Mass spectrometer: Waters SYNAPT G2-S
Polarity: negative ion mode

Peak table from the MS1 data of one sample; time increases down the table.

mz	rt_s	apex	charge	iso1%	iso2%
240.870	870	3.0e2	-	-	-
195.913	870	2.9e2	-	-	-
488.835	870	2.9e2	-	-	-
296.826	870	2.4e2	-	-	-
414.830	870	2.1e2	-	-	-
421.812	870	2.0e2	-	-	-
308.888	871	3.5e2	-	-	-
360.873	871	3.3e2	-	-	-
113.989	871	3.0e2	-	-	-
307.856	871	2.4e2	-	-	-
185.876	871	1.8e2	-	-	-
352.825	871	1.7e2	-	-	-
249.964	872	2.4e2	-	-	-
562.701	872	2.0e2	-	-	-
534.805	872	1.8e2	-	-	-
772.681	872	1.8e2	-	-	-
536.840	872	1.7e2	-	-	-
339.840	872	1.6e2	-	-	-
546.795	873	3.8e2	-	-	-
468.854	873	2.9e2	-	-	-
264.874	873	2.5e2	-	-	-
291.885	873	2.2e2	-	-	-
475.813	873	2.0e2	-	-	-
618.796	873	1.7e2	-	-	-
152.913	874	4.0e2	-	-	-
614.780	874	3.2e2	-	-	-
718.750	874	2.9e2	-	-	-
211.907	874	2.6e2	-	-	-
432.835	874	2.3e2	-	-	-
86.977	874	2.2e2	-	-	-
582.783	874	2.0e2	-	-	-
743.663	874	1.8e2	-	-	-
372.806	875	3.4e2	-	-	-
592.834	875	2.8e2	-	-	-
146.905	875	2.8e2	-	-	-
608.703	875	2.4e2	-	-	-
530.864	875	2.1e2	-	-	-
529.827	875	2.0e2	-	-	-
292.835	875	1.6e2	-	-	-
494.843	875	1.4e2	-	-	-
